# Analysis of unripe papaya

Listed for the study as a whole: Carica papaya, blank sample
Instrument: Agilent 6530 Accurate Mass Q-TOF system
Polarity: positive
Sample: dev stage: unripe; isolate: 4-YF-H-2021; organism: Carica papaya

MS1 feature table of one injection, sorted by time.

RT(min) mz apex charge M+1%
5.94 149.044 2.0e3 - -
5.94 172.972 1.4e3 - -
5.95 139.966 1.4e3 - -
5.96 59.050 1.3e3 - -
5.96 186.960 1.5e3 - -
5.96 98.982 1.7e3 - -
5.99 98.979 1.4e3 - -
6.02 112.957 1.7e3 - -
6.03 142.962 1.6e3 - -
6.03 77.502 1.4e3 - -
6.05 100.934 1.3e3 - -
6.05 159.966 1.3e3 - -
6.09 328.138 2.3e3 - -
6.09 99.928 1.2e3 - -
6.11 139.966 1.5e3 - -
6.11 176.027 1.2e3 - -
6.11 98.979 1.4e3 - -
6.11 140.956 1.7e3 - -
6.12 249.995 2.0e3 - -
6.13 149.049 1.6e3 - -
6.15 98.978 1.5e3 - -
6.15 139.963 1.1e3 - -
6.16 186.961 1.6e3 - -
6.16 103.054 1.6e3 - -
6.20 130.966 2.5e3 - -
6.20 122.053 2.5e3 - -
6.21 139.966 1.5e3 - -
6.23 98.981 1.7e3 - -
6.23 186.962 1.7e3 - -
6.23 159.968 1.3e3 - -
6.24 172.974 1.2e3 - -
6.26 140.957 1.7e3 - -
6.29 139.963 1.3e3 - -
6.31 186.957 1.5e3 - -
6.31 116.053 1.4e3 - -
6.31 176.024 1.2e3 - -
6.31 142.960 1.7e3 - -
6.31 133.067 1.6e3 - -
6.31 328.135 1.2e3 - -
6.31 114.982 1.7e3 - -
6.34 109.944 1.4e3 - -
6.36 176.930 2.3e3 - -
6.36 199.999 2.0e3 - -
6.37 77.501 1.1e3 - -
6.37 140.954 2.2e3 - -
6.38 156.970 1.2e3 - -
6.40 139.965 1.6e3 - -
6.41 172.977 1.4e3 - -
6.42 98.981 1.5e3 - -
6.43 142.962 1.7e3 - -
6.45 249.993 1.6e3 - -
6.45 121.138 1.6e3 - -
6.45 176.932 1.9e3 - -
6.46 159.970 1.2e3 - -
6.47 186.961 1.5e3 - -
6.47 191.953 1.3e3 - -
6.47 273.190 1.3e3 - -
6.47 70.958 1.3e3 - -
6.48 122.053 2.7e3 - -
6.48 130.966 2.7e3 - -
6.51 176.932 1.7e3 - -
6.55 112.956 1.8e3 - -
6.58 159.967 1.4e3 - -
6.61 176.026 1.1e3 - -
6.61 156.970 1.2e3 - -
6.62 176.928 2.1e3 - -
6.63 112.958 1.5e3 - -
6.63 98.975 1.4e3 - -
6.65 186.957 1.5e3 - -
6.65 98.980 1.5e3 - -
6.66 139.965 1.6e3 - -
6.67 133.067 1.8e3 - -
6.67 182.983 3.0e3 - -
6.67 149.044 2.4e3 - -
6.68 959.962 1.7e3 - -
6.68 142.962 1.8e3 - -
6.70 114.982 1.4e3 - -
6.70 172.973 1.3e3 - -
6.70 121.139 1.6e3 - -
6.71 191.954 1.4e3 - -
6.71 186.960 1.8e3 - -
6.72 100.933 1.2e3 - -
6.75 114.980 1.2e3 - -
6.77 186.965 1.2e3 - -
6.80 143.959 1.3e3 - -
6.80 156.969 1.2e3 - -
6.81 140.955 2.0e3 - -
6.81 186.959 1.5e3 - -
6.84 112.957 1.6e3 - -
6.84 99.968 1.2e3 - -
6.85 131.929 1.6e3 - -
6.85 139.968 1.3e3 - -
6.88 182.982 2.9e3 - -
6.88 113.964 1.9e3 - -
6.88 191.951 1.3e3 - -
6.88 249.995 1.9e3 - -
6.89 98.981 1.4e3 - -
6.89 100.936 1.2e3 - -
6.93 154.966 1.1e3 - -
6.93 191.954 1.3e3 - -
6.94 77.501 1.3e3 - -
6.96 98.977 1.2e3 - -
6.97 959.964 1.5e3 - -
6.98 133.067 1.5e3 - -
6.98 133.070 1.2e3 - -
7.01 694.137 1.2e3 - -
7.02 140.955 2.0e3 - -
7.02 133.067 1.6e3 - -
7.02 186.961 1.3e3 - -
7.02 159.969 1.3e3 - -
7.03 149.044 2.2e3 - -
7.03 199.998 1.8e3 - -
7.03 116.053 1.1e3 - -
7.04 140.956 1.8e3 - -
7.04 176.025 1.3e3 - -
7.04 139.965 1.8e3 - -
7.04 98.978 1.4e3 - -
7.05 249.995 2.0e3 - -
7.05 140.954 1.8e3 - -
7.08 186.958 1.5e3 - -
7.09 112.956 1.5e3 - -
7.10 70.958 1.4e3 - -
7.10 98.976 1.2e3 - -
7.12 89.940 1.2e3 - -
7.13 100.936 1.1e3 - -
7.13 175.018 1.2e3 - -
7.14 172.972 1.4e3 - -
7.14 98.981 1.3e3 - -
7.15 200.000 1.6e3 - -
7.16 140.954 1.9e3 - -
7.16 159.967 1.2e3 - -
7.16 98.978 1.3e3 - -
7.18 140.959 1.3e3 - -
7.18 156.971 1.2e3 - -
7.19 142.962 1.8e3 - -
7.19 121.139 1.6e3 - -
7.20 130.965 2.0e3 - -
7.21 186.961 1.5e3 - -
7.22 199.999 1.9e3 - -
7.23 114.980 1.4e3 - -
7.26 172.971 1.1e3 - -
7.26 176.026 1.2e3 - -
7.28 959.964 1.6e3 - -
7.30 172.973 1.4e3 - -
7.31 121.138 1.5e3 - -
7.31 139.963 1.3e3 - -
7.32 186.961 1.4e3 - -
7.33 112.957 1.8e3 - -
7.33 140.954 1.9e3 - -
7.33 220.115 1.2e3 - -
7.34 158.002 2.5e3 - -
7.35 220.120 1.6e3 - -
7.37 694.140 1.2e3 - -
7.41 959.963 2.0e3 - -
7.42 98.977 1.5e3 - -
7.42 142.962 1.9e3 - -
7.42 186.959 1.8e3 - -
7.42 111.984 1.3e3 - -
7.43 139.966 1.6e3 - -
7.43 140.955 2.2e3 - -
7.43 156.971 1.2e3 - -
7.45 114.983 1.8e3 - -
7.45 220.117 2.7e3 - -
7.46 121.139 1.5e3 - -
7.48 176.930 2.1e3 - -
7.49 134.061 1.9e3 - -
7.51 131.930 1.5e3 - -
7.51 249.997 1.2e3 - -
7.52 100.939 1.2e3 - -
7.55 172.972 1.2e3 - -
7.56 98.981 1.5e3 - -
7.57 159.969 1.3e3 - -
7.58 100.932 1.2e3 - -
7.59 77.502 1.1e3 - -
7.60 116.976 1.2e3 - -
7.60 116.054 1.1e3 - -
7.62 186.960 1.4e3 - -
7.63 139.964 1.4e3 - -
7.65 191.953 1.3e3 - -
7.65 111.984 1.5e3 - -
7.68 694.139 1.3e3 - -
7.68 249.994 1.5e3 - -
7.69 143.959 1.3e3 - -
7.70 98.981 1.2e3 - -
7.71 186.962 1.5e3 - -
7.72 694.141 1.2e3 - -
7.75 131.930 1.6e3 - -
7.75 133.067 1.6e3 - -
7.75 100.932 1.3e3 - -
7.76 199.999 2.1e3 - -
7.76 176.929 2.0e3 - -
7.76 186.957 1.5e3 - -
7.76 99.969 1.2e3 - -
7.76 149.044 2.2e3 - -
7.76 116.053 1.5e3 - -
7.77 139.965 1.5e3 - -
7.77 143.961 1.2e3 - -
7.78 156.970 1.2e3 - -
7.78 182.982 2.9e3 - -
7.80 98.977 1.4e3 - -
